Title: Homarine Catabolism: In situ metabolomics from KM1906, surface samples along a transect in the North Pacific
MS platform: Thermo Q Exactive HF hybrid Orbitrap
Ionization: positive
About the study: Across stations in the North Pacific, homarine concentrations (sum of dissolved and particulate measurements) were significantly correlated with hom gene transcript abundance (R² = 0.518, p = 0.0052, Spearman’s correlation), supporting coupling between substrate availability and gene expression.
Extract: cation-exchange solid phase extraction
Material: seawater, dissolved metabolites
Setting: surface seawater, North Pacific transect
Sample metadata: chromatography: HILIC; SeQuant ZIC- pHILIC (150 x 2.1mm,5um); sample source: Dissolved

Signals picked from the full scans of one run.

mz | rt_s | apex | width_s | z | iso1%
124.041 | 1283 | 3.3e4 | 17 | - | -
217.950 | 1283 | 2.2e4 | 161 | - | -
146.926 | 1284 | 1.8e4 | 20 | - | -
218.895 | 1285 | 1.9e4 | 113 | - | -
212.212 | 1285 | 1.9e4 | 56 | - | -
142.061 | 1286 | 6.0e4 | 260 | - | -
120.973 | 1286 | 5.3e4 | 198 | - | -
304.248 | 1286 | 1.9e4 | 52 | - | -
188.942 | 1288 | 1.6e4 | 38 | - | -
378.863 | 1288 | 2.4e4 | 131 | - | -
420.332 | 1289 | 2.0e4 | 34 | - | -
156.991 | 1289 | 1.8e4 | 17 | - | -
124.042 | 1290 | 2.3e4 | 35 | - | -
316.189 | 1290 | 1.9e4 | 50 | - | -
239.932 | 1290 | 1.8e4 | 49 | - | -
356.280 | 1290 | 1.7e4 | 29 | - | -
104.107 | 1290 | 1.7e4 | 34 | - | -
140.021 | 1291 | 3.0e4 | 34 | - | -
109.102 | 1291 | 2.6e4 | 59 | - | -
158.118 | 1293 | 1.7e4 | 33 | - | -
462.147 | 1294 | 1.9e4 | 20 | - | -
380.859 | 1295 | 1.9e4 | 27 | - | -
116.002 | 1297 | 4.4e4 | 210 | - | -
198.001 | 1297 | 2.7e4 | 32 | - | -
240.919 | 1298 | 6.8e4 | 147 | - | -
266.915 | 1298 | 1.9e4 | 33 | - | -
230.065 | 1299 | 3.6e4 | 193 | - | -
358.919 | 1300 | 2.2e4 | 20 | - | -
313.984 | 1300 | 1.7e4 | 10 | - | -
218.936 | 1301 | 7.0e4 | 219 | - | -
438.843 | 1303 | 3.1e4 | 60 | - | -
185.117 | 1303 | 1.7e4 | 43 | - | -
208.939 | 1303 | 1.7e4 | 20 | - | -
204.913 | 1303 | 1.7e4 | 10 | - | -
280.900 | 1305 | 2.4e4 | 163 | - | -
453.881 | 1305 | 1.8e4 | 51 | - | -
198.149 | 1305 | 1.7e4 | 33 | - | -
178.986 | 1305 | 1.7e4 | 12 | - | -
125.096 | 1307 | 2.1e4 | 19 | - | -
129.957 | 1308 | 3.5e4 | 60 | - | -
164.930 | 1309 | 9.9e4 | 131 | - | -
256.984 | 1309 | 1.9e4 | 102 | - | -
195.088 | 1309 | 1.7e4 | 35 | - | -
119.040 | 1310 | 4.3e4 | 60 | - | -
380.900 | 1310 | 2.8e4 | 33 | - | -
184.920 | 1310 | 2.7e4 | 36 | - | -
296.927 | 1310 | 2.0e4 | 49 | - | -
106.066 | 1310 | 1.8e4 | 13 | - | -
136.076 | 1310 | 1.7e4 | 14 | - | -
136.950 | 1311 | 6.8e4 | 119 | - | -
296.918 | 1311 | 5.4e4 | 40 | - | -
375.938 | 1311 | 4.8e4 | 10 | - | -
85.051 | 1311 | 4.7e4 | 13 | - | -
137.057 | 1311 | 3.7e4 | 8 | - | -
159.022 | 1312 | 3.5e4 | 12 | - | -
252.046 | 1312 | 3.4e4 | 15 | - | -
197.017 | 1312 | 3.2e4 | 56 | - | -
212.936 | 1312 | 3.2e4 | 37 | - | -
130.958 | 1312 | 2.3e4 | 23 | - | -
144.081 | 1312 | 2.0e4 | 10 | - | -
402.884 | 1313 | 3.6e4 | 45 | - | -
136.062 | 1313 | 2.9e4 | 9 | - | -
526.884 | 1313 | 2.7e4 | 13 | - | -
226.904 | 1313 | 2.1e4 | 53 | - | -
444.851 | 1313 | 1.8e4 | 7 | - | -
420.333 | 1313 | 1.7e4 | 4 | - | -
300.885 | 1314 | 5.9e4 | 157 | - | -
250.051 | 1314 | 3.6e4 | 78 | - | -
156.991 | 1314 | 2.0e4 | 9 | - | -
170.154 | 1314 | 1.9e4 | 70 | - | -
100.113 | 1315 | 9.3e4 | 12 | - | -
141.051 | 1315 | 5.4e4 | 34 | - | -
418.894 | 1315 | 4.1e4 | 89 | - | -
242.907 | 1315 | 3.5e4 | 103 | - | -
250.892 | 1315 | 2.9e4 | 37 | - | -
226.937 | 1315 | 2.5e4 | 41 | - | -
399.028 | 1315 | 2.2e4 | 11 | - | -
252.929 | 1315 | 2.2e4 | 16 | - | -
380.859 | 1315 | 1.6e4 | 18 | - | -
203.956 | 1316 | 1.0e5 | 203 | - | -
292.908 | 1316 | 2.0e4 | 9 | - | -
273.960 | 1316 | 2.0e4 | 40 | - | -
242.914 | 1316 | 1.8e4 | 39 | - | -
318.901 | 1317 | 3.9e4 | 25 | - | -
274.936 | 1317 | 2.9e4 | 46 | - | -
101.035 | 1317 | 2.1e4 | 65 | - | -
236.898 | 1317 | 2.1e4 | 35 | - | -
156.077 | 1318 | 4.6e4 | 5 | - | -
